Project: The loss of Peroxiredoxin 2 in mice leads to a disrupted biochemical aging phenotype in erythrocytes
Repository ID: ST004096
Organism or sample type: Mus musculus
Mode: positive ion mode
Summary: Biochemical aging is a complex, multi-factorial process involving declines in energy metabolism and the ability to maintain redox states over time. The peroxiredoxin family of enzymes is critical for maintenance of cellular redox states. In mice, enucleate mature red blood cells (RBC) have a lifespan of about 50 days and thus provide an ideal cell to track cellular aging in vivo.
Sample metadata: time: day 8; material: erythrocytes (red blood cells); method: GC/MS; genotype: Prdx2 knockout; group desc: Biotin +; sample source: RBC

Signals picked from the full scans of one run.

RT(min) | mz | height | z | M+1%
14.82 | 129.2 | 1.3e5 | - | -
14.82 | 146.3 | 9.8e4 | - | -
14.82 | 329.1 | 8.6e4 | - | -
14.82 | 97.2 | 6.6e4 | - | -
14.82 | 431.2 | 6.0e4 | - | -
14.82 | 159.1 | 6.0e4 | - | -
14.82 | 195.1 | 8.3e4 | - | -
14.83 | 299.2 | 6.5e4 | - | -
14.84 | 356.1 | 8.5e4 | - | -
14.84 | 266.2 | 7.9e4 | - | -
14.84 | 355.3 | 1.0e5 | - | -
14.84 | 295.0 | 7.0e4 | 1 | 31
14.84 | 197.4 | 6.9e4 | - | -
14.85 | 323.7 | 6.5e4 | - | -
14.85 | 327.9 | 6.4e4 | - | -
14.85 | 87.3 | 5.8e4 | - | -
14.86 | 265.1 | 1.4e5 | - | -
14.86 | 401.2 | 9.0e4 | - | -
14.86 | 81.2 | 7.4e4 | - | -
14.86 | 118.1 | 6.0e4 | - | -
14.86 | 415.1 | 1.0e5 | - | -
14.86 | 96.8 | 8.7e4 | - | -
14.87 | 251.1 | 1.0e5 | - | -
14.87 | 415.7 | 6.2e4 | - | -
14.87 | 222.1 | 7.1e4 | - | -
14.87 | 57.2 | 6.6e4 | - | -
14.87 | 56.1 | 5.8e4 | - | -
14.88 | 324.4 | 5.7e4 | - | -
14.88 | 72.2 | 1.2e5 | - | -
14.89 | 146.7 | 2.4e5 | - | -
14.89 | 266.9 | 1.7e5 | - | -
14.89 | 189.2 | 7.0e4 | - | -
14.89 | 190.3 | 6.8e4 | - | -
14.90 | 134.0 | 8.6e4 | - | -
14.90 | 194.1 | 8.2e4 | - | -
14.91 | 249.1 | 8.0e4 | - | -
14.91 | 210.0 | 6.2e4 | - | -
14.91 | 267.2 | 2.0e5 | - | -
14.91 | 266.4 | 8.3e4 | - | -
14.91 | 93.1 | 5.9e4 | - | -
14.92 | 55.1 | 7.5e4 | - | -
14.92 | 205.4 | 1.5e5 | - | -
14.92 | 253.2 | 8.5e4 | - | -
14.92 | 193.7 | 7.7e4 | - | -
14.92 | 328.5 | 6.7e4 | - | -
14.92 | 416.1 | 6.3e4 | - | -
14.93 | 103.1 | 6.9e4 | - | -
14.93 | 190.4 | 7.9e4 | - | -
14.94 | 340.2 | 1.1e5 | - | -
14.94 | 78.1 | 7.1e4 | - | -
14.94 | 163.1 | 6.8e4 | - | -
14.94 | 503.3 | 6.2e4 | 1 | 29
14.94 | 118.7 | 6.2e4 | - | -
14.94 | 324.1 | 5.8e4 | - | -
14.94 | 357.2 | 7.2e4 | - | -
14.95 | 206.0 | 2.6e5 | - | -
14.95 | 119.0 | 9.8e4 | - | -
14.95 | 206.3 | 2.6e5 | - | -
14.95 | 280.2 | 1.5e5 | - | -
14.95 | 92.8 | 6.9e4 | - | -
14.96 | 251.2 | 6.3e4 | - | -
14.96 | 203.7 | 8.1e4 | - | -
14.97 | 401.1 | 8.7e4 | - | -
14.97 | 283.2 | 1.8e5 | 1 | 21
14.97 | 69.2 | 6.5e4 | - | -
14.97 | 210.1 | 7.6e4 | - | -
14.98 | 117.1 | 6.9e4 | - | -
14.98 | 115.1 | 5.9e4 | - | -
14.98 | 146.1 | 1.1e5 | - | -
14.98 | 430.2 | 7.7e4 | - | -
14.99 | 197.2 | 7.0e4 | - | -
14.99 | 97.2 | 6.0e4 | - | -
14.99 | 105.0 | 6.7e4 | - | -
14.99 | 343.9 | 6.3e4 | - | -
14.99 | 159.3 | 6.2e4 | - | -
14.99 | 203.2 | 5.8e4 | - | -
15.00 | 95.3 | 1.0e5 | - | -
15.00 | 266.2 | 6.4e4 | - | -
15.00 | 81.2 | 6.2e4 | - | -
15.00 | 340.5 | 1.8e5 | - | -
15.00 | 129.0 | 1.2e5 | - | -
15.00 | 328.2 | 8.3e4 | - | -
15.00 | 57.2 | 5.7e4 | - | -
15.00 | 327.0 | 1.6e5 | - | -
15.00 | 145.1 | 1.0e5 | - | -
15.00 | 135.1 | 8.9e4 | - | -
15.00 | 251.0 | 6.9e4 | - | -
15.01 | 429.8 | 7.0e4 | - | -
15.01 | 325.0 | 2.2e5 | 1 | 37
15.01 | 204.3 | 1.1e5 | - | -
15.01 | 356.2 | 9.4e4 | - | -
15.02 | 219.1 | 9.3e4 | - | -
15.02 | 311.0 | 6.0e4 | - | -
15.02 | 205.2 | 1.8e5 | - | -
15.02 | 268.1 | 1.1e5 | - | -
15.02 | 266.1 | 7.0e4 | - | -
15.02 | 89.1 | 5.9e4 | - | -
15.03 | 220.9 | 1.3e5 | - | -
15.03 | 146.7 | 1.5e5 | - | -
15.03 | 177.1 | 8.4e4 | - | -
15.03 | 163.1 | 7.7e4 | - | -
15.03 | 55.1 | 6.1e4 | - | -
15.04 | 355.1 | 1.6e5 | - | -
15.04 | 329.4 | 7.2e4 | - | -
15.04 | 145.2 | 6.2e4 | - | -
15.04 | 190.2 | 5.9e4 | - | -
15.04 | 179.1 | 6.5e4 | - | -
15.05 | 96.6 | 1.3e5 | - | -
15.05 | 102.9 | 6.0e4 | - | -
15.05 | 56.1 | 5.8e4 | - | -
15.05 | 146.5 | 1.5e5 | - | -
15.05 | 324.6 | 8.5e4 | - | -
15.05 | 283.9 | 6.2e4 | - | -
15.06 | 204.7 | 1.1e5 | - | -
15.06 | 219.3 | 6.9e4 | - | -
15.06 | 430.0 | 6.2e4 | - | -
15.06 | 325.4 | 6.9e4 | - | -
15.07 | 249.1 | 1.1e5 | - | -
15.07 | 220.8 | 8.9e4 | - | -
15.08 | 119.2 | 9.8e4 | - | -
15.08 | 131.2 | 7.6e4 | - | -
15.09 | 328.1 | 7.9e4 | - | -
15.09 | 250.2 | 6.7e4 | - | -
15.09 | 72.3 | 1.7e5 | - | -
15.09 | 356.2 | 8.2e4 | - | -
15.10 | 327.0 | 1.7e5 | - | -
15.10 | 148.1 | 1.6e5 | - | -
15.10 | 339.9 | 8.0e4 | - | -
15.11 | 204.3 | 9.2e4 | - | -
15.11 | 343.1 | 1.4e5 | - | -
15.11 | 203.2 | 9.8e4 | - | -
15.11 | 76.1 | 6.5e4 | - | -
15.12 | 96.1 | 2.2e5 | - | -
15.12 | 194.2 | 5.7e4 | - | -
15.12 | 117.1 | 6.1e4 | - | -
15.13 | 415.2 | 1.1e5 | - | -
15.13 | 55.0 | 6.9e4 | - | -
15.14 | 204.0 | 6.0e4 | - | -
15.14 | 103.0 | 5.9e4 | - | -
15.14 | 489.2 | 5.7e4 | - | -
15.14 | 189.1 | 6.8e4 | - | -
15.14 | 326.0 | 7.5e4 | - | -
15.14 | 97.3 | 6.0e4 | - | -
15.15 | 133.3 | 1.5e5 | - | -
15.15 | 132.5 | 9.3e4 | - | -
15.15 | 266.0 | 7.3e4 | - | -
15.16 | 203.1 | 8.3e4 | - | -
15.16 | 249.0 | 6.8e4 | - | -
15.16 | 313.2 | 5.9e4 | - | -
15.16 | 252.9 | 9.6e4 | - | -
15.16 | 77.0 | 8.5e4 | - | -
15.16 | 134.2 | 7.2e4 | - | -
15.16 | 190.2 | 6.8e4 | - | -
15.16 | 69.1 | 6.6e4 | - | -
15.16 | 135.3 | 5.9e4 | - | -
15.16 | 344.0 | 5.7e4 | - | -
15.17 | 192.1 | 1.4e5 | - | -
15.17 | 205.7 | 1.6e5 | - | -
15.17 | 95.1 | 6.0e4 | - | -
15.17 | 146.5 | 1.2e5 | - | -
15.18 | 279.1 | 6.9e4 | - | -
15.19 | 280.0 | 1.0e5 | - | -
15.19 | 266.6 | 7.7e4 | - | -
15.19 | 265.4 | 9.0e4 | - | -
15.19 | 71.6 | 8.5e4 | - | -
15.21 | 132.5 | 9.9e4 | - | -
15.21 | 356.3 | 7.5e4 | - | -
15.22 | 280.4 | 1.4e5 | - | -
15.22 | 148.1 | 1.4e5 | - | -
15.22 | 119.0 | 9.1e4 | - | -
15.22 | 329.1 | 6.3e4 | - | -
15.22 | 179.0 | 6.3e4 | - | -
15.22 | 176.3 | 5.7e4 | - | -
15.23 | 339.9 | 8.8e4 | - | -
15.23 | 268.3 | 6.2e4 | - | -
15.23 | 416.1 | 6.1e4 | - | -
15.23 | 129.0 | 6.1e4 | - | -
15.24 | 210.1 | 8.4e4 | - | -
15.24 | 356.3 | 7.0e4 | - | -
15.24 | 205.6 | 1.4e5 | - | -
15.24 | 339.5 | 6.6e4 | - | -
15.24 | 222.2 | 6.1e4 | - | -
15.25 | 72.2 | 1.6e5 | - | -
15.25 | 266.5 | 8.1e4 | - | -
15.25 | 489.4 | 5.8e4 | - | -
15.26 | 179.3 | 6.1e4 | - | -
15.26 | 190.6 | 1.3e5 | - | -
15.26 | 249.1 | 8.5e4 | - | -
15.27 | 295.2 | 7.0e4 | - | -
15.28 | 253.1 | 6.5e4 | - | -
15.28 | 132.0 | 6.2e4 | - | -
15.28 | 87.0 | 6.3e4 | - | -
15.29 | 251.0 | 9.8e4 | - | -
15.29 | 430.2 | 8.9e4 | - | -
15.29 | 194.2 | 7.4e4 | - | -
15.29 | 149.1 | 1.0e5 | - | -
15.29 | 401.2 | 7.1e4 | - | -
15.30 | 429.2 | 1.9e5 | - | -
15.30 | 117.0 | 8.9e4 | - | -
15.30 | 219.1 | 8.6e4 | 1 | 18
15.30 | 115.0 | 6.5e4 | - | -
15.31 | 340.4 | 1.0e5 | - | -
15.31 | 163.1 | 6.6e4 | - | -
15.31 | 71.7 | 1.2e5 | - | -
15.31 | 279.7 | 7.2e4 | - | -
15.31 | 59.2 | 7.1e4 | - | -
15.31 | 203.4 | 5.9e4 | - | -
15.32 | 96.9 | 7.9e4 | - | -
15.32 | 266.8 | 7.0e4 | - | -
15.32 | 354.4 | 6.8e4 | - | -
15.33 | 323.1 | 7.7e4 | - | -
15.33 | 135.0 | 1.1e5 | - | -
15.33 | 102.9 | 8.0e4 | - | -
15.33 | 145.2 | 6.9e4 | - | -
15.33 | 401.1 | 5.8e4 | - | -
15.34 | 430.0 | 7.8e4 | - | -
15.34 | 95.2 | 6.9e4 | - | -
15.34 | 221.3 | 9.3e4 | - | -
15.34 | 340.1 | 8.9e4 | - | -
15.34 | 339.2 | 6.4e4 | - | -
15.34 | 192.2 | 1.5e5 | - | -
15.34 | 475.1 | 6.1e4 | - | -
15.35 | 266.2 | 6.4e4 | - | -
15.35 | 133.3 | 1.2e5 | - | -
15.35 | 162.9 | 6.0e4 | - | -
15.36 | 326.1 | 8.6e4 | - | -
15.36 | 416.0 | 8.2e4 | - | -
15.36 | 278.5 | 5.9e4 | - | -
15.36 | 223.0 | 6.5e4 | - | -
15.37 | 205.1 | 1.9e5 | - | -
15.37 | 96.7 | 7.2e4 | - | -
15.38 | 177.1 | 1.1e5 | - | -
15.38 | 132.8 | 1.3e5 | - | -
15.38 | 131.0 | 8.9e4 | - | -
15.38 | 118.8 | 6.9e4 | - | -
15.39 | 399.0 | 8.0e4 | - | -
15.39 | 279.5 | 8.8e4 | - | -
15.39 | 356.1 | 7.0e4 | - | -
15.39 | 221.4 | 9.0e4 | - | -
15.39 | 96.9 | 7.3e4 | - | -
15.39 | 313.2 | 6.7e4 | - | -
15.40 | 55.1 | 6.5e4 | - | -
15.41 | 189.1 | 7.6e4 | - | -
15.41 | 219.1 | 6.7e4 | - | -
15.41 | 135.2 | 8.8e4 | - | -
15.41 | 205.7 | 1.8e5 | - | -
15.41 | 119.0 | 1.1e5 | - | -
15.41 | 340.0 | 6.9e4 | - | -
15.41 | 268.2 | 5.9e4 | - | -
15.42 | 327.9 | 7.4e4 | - | -
15.42 | 385.1 | 6.7e4 | - | -
15.43 | 342.1 | 1.9e5 | - | -
15.43 | 132.0 | 7.6e4 | - | -
15.43 | 340.3 | 6.7e4 | - | -
15.43 | 339.3 | 7.3e4 | - | -
15.44 | 146.1 | 7.6e4 | - | -
15.44 | 190.0 | 7.4e4 | - | -
15.44 | 150.3 | 6.2e4 | - | -
15.44 | 145.2 | 5.7e4 | - | -
15.44 | 295.1 | 5.7e4 | - | -
15.45 | 71.8 | 7.1e4 | - | -
15.45 | 354.1 | 5.8e4 | - | -
15.46 | 95.6 | 1.5e5 | - | -
15.46 | 265.1 | 1.3e5 | - | -
15.46 | 117.1 | 9.6e4 | - | -
15.46 | 165.1 | 6.5e4 | - | -
15.46 | 149.5 | 6.1e4 | - | -
15.46 | 131.0 | 1.1e5 | - | -
15.46 | 251.3 | 5.9e4 | - | -
15.46 | 399.2 | 5.8e4 | - | -
15.46 | 148.1 | 1.4e5 | - | -
15.46 | 269.0 | 7.6e4 | 1 | 30
15.46 | 416.0 | 6.7e4 | - | -
15.47 | 146.4 | 1.5e5 | - | -
15.47 | 343.0 | 1.2e5 | - | -
15.47 | 77.1 | 7.8e4 | - | -
15.48 | 280.0 | 9.9e4 | - | -
15.48 | 162.9 | 9.3e4 | - | -
15.48 | 280.5 | 2.6e5 | - | -
15.48 | 71.3 | 7.7e4 | - | -
15.48 | 265.7 | 5.8e4 | - | -
15.49 | 340.5 | 1.5e5 | - | -
15.49 | 149.1 | 8.8e4 | - | -
15.49 | 210.2 | 7.1e4 | - | -
15.49 | 401.1 | 6.8e4 | - | -
15.49 | 94.2 | 5.8e4 | - | -
15.49 | 204.8 | 1.3e5 | - | -
15.49 | 268.1 | 9.7e4 | - | -
15.49 | 295.1 | 6.0e4 | - | -
15.49 | 135.0 | 9.1e4 | - | -
15.49 | 194.1 | 6.1e4 | - | -
15.50 | 132.2 | 1.0e5 | - | -
15.50 | 97.1 | 5.9e4 | - | -
15.50 | 328.0 | 6.1e4 | - | -
15.51 | 429.0 | 1.3e5 | - | -
15.51 | 134.1 | 6.5e4 | - | -
15.51 | 96.8 | 5.8e4 | - | -
15.52 | 415.1 | 1.1e5 | - | -
15.52 | 431.2 | 8.2e4 | 1 | 31
15.53 | 130.7 | 6.1e4 | - | -
15.54 | 145.6 | 1.1e5 | - | -
15.54 | 131.6 | 5.9e4 | - | -
15.54 | 96.6 | 1.1e5 | - | -
15.54 | 95.5 | 9.3e4 | - | -
15.54 | 195.2 | 5.8e4 | - | -
15.54 | 249.1 | 1.5e5 | - | -
15.54 | 326.1 | 7.6e4 | - | -
15.54 | 339.8 | 6.8e4 | - | -
15.55 | 251.1 | 6.1e4 | - | -
15.56 | 179.1 | 7.1e4 | - | -
15.56 | 146.0 | 6.5e4 | - | -
15.56 | 400.8 | 5.8e4 | - | -
15.56 | 72.3 | 2.7e5 | - | -
15.56 | 266.4 | 7.8e4 | - | -
15.56 | 248.8 | 7.1e4 | - | -
15.56 | 194.1 | 6.4e4 | - | -
15.56 | 489.2 | 6.0e4 | - | -
15.56 | 295.1 | 5.8e4 | - | -
15.57 | 75.5 | 6.5e4 | - | -
15.57 | 59.0 | 9.9e4 | - | -
15.58 | 222.1 | 8.4e4 | - | -
15.58 | 344.2 | 7.3e4 | - | -
15.58 | 55.1 | 5.9e4 | - | -
15.59 | 430.2 | 9.3e4 | - | -
15.59 | 163.1 | 9.1e4 | - | -
15.59 | 71.5 | 6.6e4 | - | -
15.59 | 203.1 | 7.1e4 | - | -
15.60 | 210.1 | 8.4e4 | - | -
15.60 | 414.9 | 7.5e4 | - | -
15.60 | 116.6 | 6.6e4 | - | -
15.60 | 131.7 | 5.8e4 | - | -
15.60 | 205.1 | 1.2e5 | - | -
15.60 | 429.6 | 6.5e4 | - | -
15.61 | 133.2 | 2.1e5 | - | -
15.61 | 165.2 | 7.9e4 | - | -
15.61 | 355.3 | 9.4e4 | - | -
15.61 | 78.1 | 6.9e4 | - | -
15.61 | 251.1 | 7.5e4 | - | -
15.62 | 135.1 | 9.1e4 | - | -
15.62 | 177.1 | 8.2e4 | - | -
15.62 | 284.2 | 6.0e4 | - | -
15.63 | 503.4 | 5.8e4 | - | -
15.63 | 205.9 | 2.4e5 | - | -
15.63 | 146.3 | 1.3e5 | - | -
15.63 | 97.0 | 7.4e4 | - | -
15.64 | 115.0 | 6.2e4 | - | -
15.64 | 204.2 | 1.1e5 | - | -
15.64 | 326.2 | 7.5e4 | - | -
15.65 | 429.1 | 1.9e5 | - | -
15.65 | 357.2 | 6.0e4 | - | -
15.66 | 192.1 | 1.3e5 | - | -
15.66 | 266.7 | 1.0e5 | - | -
15.66 | 324.4 | 6.2e4 | - | -
15.66 | 205.4 | 1.4e5 | - | -
15.66 | 188.5 | 7.3e4 | - | -
15.66 | 401.0 | 1.2e5 | - | -
15.66 | 342.8 | 7.4e4 | - | -
15.66 | 356.1 | 6.8e4 | - | -
15.67 | 206.0 | 2.3e5 | - | -
15.67 | 279.5 | 9.5e4 | - | -
15.67 | 325.7 | 7.5e4 | - | -
15.67 | 77.1 | 6.7e4 | - | -
15.67 | 282.8 | 6.7e4 | - | -
15.67 | 93.1 | 5.9e4 | - | -
15.67 | 205.0 | 1.2e5 | - | -
15.67 | 132.4 | 9.0e4 | - | -
15.68 | 163.0 | 8.0e4 | - | -
15.68 | 328.1 | 6.3e4 | - | -
15.69 | 340.7 | 1.5e5 | - | -
15.69 | 280.4 | 1.3e5 | - | -
15.69 | 253.2 | 7.5e4 | - | -
15.69 | 295.2 | 6.0e4 | - | -
15.70 | 132.1 | 6.2e4 | - | -
15.70 | 398.9 | 6.3e4 | - | -
15.71 | 190.5 | 1.2e5 | - | -
15.71 | 251.1 | 6.6e4 | - | -
15.71 | 194.1 | 6.4e4 | - | -
15.71 | 269.0 | 5.8e4 | - | -
15.71 | 204.6 | 1.0e5 | - | -
15.71 | 401.1 | 5.8e4 | - | -
15.72 | 265.4 | 6.8e4 | - | -
15.72 | 356.2 | 5.7e4 | - | -
15.72 | 193.1 | 2.3e5 | - | -
15.73 | 249.3 | 7.4e4 | - | -
15.73 | 145.9 | 8.9e4 | - | -
15.73 | 134.1 | 6.7e4 | - | -
15.74 | 326.1 | 8.4e4 | - | -
15.74 | 357.3 | 7.1e4 | - | -
15.74 | 268.1 | 6.2e4 | - | -
15.75 | 204.2 | 9.2e4 | - | -
15.75 | 340.3 | 1.2e5 | - | -
15.75 | 249.1 | 1.1e5 | - | -
15.76 | 149.2 | 8.8e4 | 1 | 15
15.76 | 95.1 | 6.5e4 | - | -
15.76 | 339.2 | 6.3e4 | - | -
15.76 | 134.3 | 6.2e4 | - | -
15.76 | 195.2 | 6.2e4 | - | -
15.76 | 428.9 | 1.7e5 | 1 | 42
15.76 | 119.0 | 7.3e4 | - | -
15.76 | 327.9 | 6.0e4 | - | -
